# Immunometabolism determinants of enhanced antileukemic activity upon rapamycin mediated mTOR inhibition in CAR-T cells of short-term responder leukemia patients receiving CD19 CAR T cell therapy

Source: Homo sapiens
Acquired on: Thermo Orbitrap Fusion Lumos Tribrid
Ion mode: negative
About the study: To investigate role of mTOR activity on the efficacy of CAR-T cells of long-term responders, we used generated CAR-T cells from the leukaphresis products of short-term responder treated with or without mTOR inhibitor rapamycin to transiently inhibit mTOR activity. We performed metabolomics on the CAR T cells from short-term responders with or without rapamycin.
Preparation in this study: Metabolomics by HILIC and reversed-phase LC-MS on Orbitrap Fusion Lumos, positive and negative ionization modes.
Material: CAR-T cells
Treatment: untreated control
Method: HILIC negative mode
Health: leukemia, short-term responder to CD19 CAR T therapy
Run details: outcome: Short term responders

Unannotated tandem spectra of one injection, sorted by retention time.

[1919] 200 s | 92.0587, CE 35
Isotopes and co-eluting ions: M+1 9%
strong (>30%): 59.0136

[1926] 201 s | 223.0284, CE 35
strong (>30%): 59.0136 74.9905 78.9186 80.9166 93.0011 100.9333 149.0092 223.0279
medium (5-30%): 59.9670 116.9285
weak (<5%): 123.9018 125.8997 206.9965

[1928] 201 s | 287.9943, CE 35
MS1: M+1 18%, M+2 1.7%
strong (>30%): 59.0136
weak (<5%): 143.9517

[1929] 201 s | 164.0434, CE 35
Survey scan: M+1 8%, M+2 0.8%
strong (>30%): 92.0584

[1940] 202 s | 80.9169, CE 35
strong (>30%): 80.9166

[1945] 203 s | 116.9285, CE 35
strong (>30%): 99.9255 116.9282

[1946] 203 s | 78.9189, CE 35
strong (>30%): 78.9186

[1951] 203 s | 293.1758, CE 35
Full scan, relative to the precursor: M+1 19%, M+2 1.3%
strong (>30%): 136.0890 193.1593 220.1464 221.1542 236.1050
medium (5-30%): 71.0136 96.9598 177.0917 192.1151 205.1228 249.1855 293.1760

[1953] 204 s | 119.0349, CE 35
strong (>30%): 59.0136

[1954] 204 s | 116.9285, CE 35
strong (>30%): 100.9257
medium (5-30%): 59.0136

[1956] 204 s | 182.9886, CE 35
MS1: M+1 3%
strong (>30%): 68.9955 112.9853

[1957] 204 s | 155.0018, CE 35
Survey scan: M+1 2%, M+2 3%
strong (>30%): 59.0136

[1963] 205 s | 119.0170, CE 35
strong (>30%): 59.0136

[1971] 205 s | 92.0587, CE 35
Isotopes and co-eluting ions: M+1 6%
strong (>30%): 59.0136

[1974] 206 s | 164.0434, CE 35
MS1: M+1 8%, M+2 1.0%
strong (>30%): 92.0584

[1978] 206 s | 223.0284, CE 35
strong (>30%): 59.0136 74.9905 93.0011 100.9334 149.0093 223.0281
medium (5-30%): 59.9670 78.9186 80.9166 123.9019 125.8996
weak (<5%): 44.9979 116.9283 122.9757

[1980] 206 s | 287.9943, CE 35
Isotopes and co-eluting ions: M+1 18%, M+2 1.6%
strong (>30%): 59.0136

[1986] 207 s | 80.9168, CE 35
strong (>30%): 80.9166

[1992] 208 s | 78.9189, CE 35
strong (>30%): 78.9186

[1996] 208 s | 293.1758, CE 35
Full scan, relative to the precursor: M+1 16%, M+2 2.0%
strong (>30%): 136.0890 193.1594 220.1465 221.1542 236.1050
medium (5-30%): 71.0136 96.9598 177.0917 192.1151 205.1229 249.1855 293.1762
weak (<5%): 61.9881 99.0086

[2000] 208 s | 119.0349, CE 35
strong (>30%): 59.0136

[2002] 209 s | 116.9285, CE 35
strong (>30%): 99.9255 116.9282

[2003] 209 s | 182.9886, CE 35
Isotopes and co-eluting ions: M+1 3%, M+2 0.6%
strong (>30%): 68.9955 112.9853

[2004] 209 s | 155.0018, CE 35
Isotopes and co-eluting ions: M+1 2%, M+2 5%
strong (>30%): 59.0136

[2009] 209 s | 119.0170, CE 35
strong (>30%): 59.0136

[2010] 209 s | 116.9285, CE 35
strong (>30%): 100.9257
weak (<5%): 59.0136

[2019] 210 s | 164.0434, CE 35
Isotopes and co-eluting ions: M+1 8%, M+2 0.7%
strong (>30%): 92.0584

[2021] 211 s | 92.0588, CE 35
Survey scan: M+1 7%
strong (>30%): 59.0136
weak (<5%): 65.0143

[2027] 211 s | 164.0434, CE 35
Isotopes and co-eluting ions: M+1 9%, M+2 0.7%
strong (>30%): 74.9905 92.0584 93.0011 93.0618 149.0092
medium (5-30%): 59.9671 91.0219 92.0265 93.0343 121.0292
weak (<5%): 67.0300

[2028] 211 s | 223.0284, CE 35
strong (>30%): 59.0135 74.9905 93.0010 100.9333 149.0092 223.0280
medium (5-30%): 59.9670 99.9255 114.9490 123.9018 125.8994
weak (<5%): 116.9282 123.0925 206.9968

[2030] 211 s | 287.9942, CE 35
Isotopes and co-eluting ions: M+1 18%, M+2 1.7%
strong (>30%): 59.0136

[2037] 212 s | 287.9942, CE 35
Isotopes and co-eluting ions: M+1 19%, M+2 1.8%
strong (>30%): 59.0136
medium (5-30%): 60.0169

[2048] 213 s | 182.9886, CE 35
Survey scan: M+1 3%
strong (>30%): 68.9955 112.9853

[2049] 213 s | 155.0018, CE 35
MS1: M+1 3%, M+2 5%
strong (>30%): 59.0136

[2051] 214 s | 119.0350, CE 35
strong (>30%): 59.0136

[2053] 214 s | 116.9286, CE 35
strong (>30%): 99.9255 116.9282

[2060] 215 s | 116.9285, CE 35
strong (>30%): 100.9257
medium (5-30%): 59.0136

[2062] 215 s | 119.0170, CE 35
strong (>30%): 59.0136

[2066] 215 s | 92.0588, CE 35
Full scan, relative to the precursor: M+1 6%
strong (>30%): 59.0136

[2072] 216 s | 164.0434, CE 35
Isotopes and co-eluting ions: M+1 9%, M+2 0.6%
strong (>30%): 92.0584

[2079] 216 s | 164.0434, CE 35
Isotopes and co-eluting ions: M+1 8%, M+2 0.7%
strong (>30%): 74.9905 92.0584 93.0011 93.0618 149.0092
medium (5-30%): 91.0218 92.0265 93.0342 121.0292
weak (<5%): 59.9670

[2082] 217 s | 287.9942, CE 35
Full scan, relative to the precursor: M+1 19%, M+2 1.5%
strong (>30%): 59.0135
weak (<5%): 143.9516

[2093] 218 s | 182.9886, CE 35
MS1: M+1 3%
strong (>30%): 68.9955 112.9853

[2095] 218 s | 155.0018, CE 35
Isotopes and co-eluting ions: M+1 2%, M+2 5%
strong (>30%): 59.0136

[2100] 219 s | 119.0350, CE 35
strong (>30%): 59.0136

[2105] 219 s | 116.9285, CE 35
strong (>30%): 99.9255 116.9282

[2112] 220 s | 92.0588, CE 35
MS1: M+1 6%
strong (>30%): 59.0136
weak (<5%): 65.0143

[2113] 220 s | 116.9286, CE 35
strong (>30%): 100.9256
medium (5-30%): 59.0136

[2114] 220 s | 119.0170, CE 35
strong (>30%): 59.0136

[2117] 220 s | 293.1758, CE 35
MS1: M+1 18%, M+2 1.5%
strong (>30%): 136.0890 193.1593 220.1464 221.1542 236.1050
medium (5-30%): 71.0136 96.9598 177.0917 192.1151 205.1229 249.1855 293.1764

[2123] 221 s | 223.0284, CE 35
strong (>30%): 59.0136 74.9905 93.0011 100.9333 149.0092 223.0280
medium (5-30%): 59.9670 99.9257 123.9018 125.8995
weak (<5%): 114.9489

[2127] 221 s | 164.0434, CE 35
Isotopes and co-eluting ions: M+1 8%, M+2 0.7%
strong (>30%): 92.0584

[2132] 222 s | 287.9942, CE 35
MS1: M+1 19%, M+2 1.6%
strong (>30%): 59.0136

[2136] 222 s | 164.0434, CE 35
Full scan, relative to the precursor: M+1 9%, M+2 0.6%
strong (>30%): 74.9905 92.0584 93.0011 93.0617 149.0092
medium (5-30%): 59.9670 91.0218 92.0266 93.0342 121.0293
weak (<5%): 41.9983

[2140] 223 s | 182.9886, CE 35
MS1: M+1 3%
strong (>30%): 68.9955 112.9853

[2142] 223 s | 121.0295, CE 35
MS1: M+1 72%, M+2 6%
strong (>30%): 59.0136 61.0178
medium (5-30%): 60.0169 121.0292
weak (<5%): 77.0544

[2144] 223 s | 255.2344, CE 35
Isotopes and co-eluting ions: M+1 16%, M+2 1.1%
strong (>30%): 61.9880 255.2325
weak (<5%): 59.0136 143.9660 154.9473 172.9576 184.0017

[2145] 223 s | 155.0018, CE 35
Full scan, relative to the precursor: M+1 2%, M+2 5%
strong (>30%): 59.0136

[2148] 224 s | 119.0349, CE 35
strong (>30%): 59.0136

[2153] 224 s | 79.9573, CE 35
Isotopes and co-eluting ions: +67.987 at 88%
strong (>30%): 79.9571
medium (5-30%): 42.8209 43.7044 44.3583 45.9859 47.7047 49.0549 53.5029 57.9502 65.7115 75.2675

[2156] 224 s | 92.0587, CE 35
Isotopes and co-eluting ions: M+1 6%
strong (>30%): 59.0136
medium (5-30%): 65.0143

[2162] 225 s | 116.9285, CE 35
strong (>30%): 99.9255 116.9283

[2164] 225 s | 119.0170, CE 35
strong (>30%): 59.0136
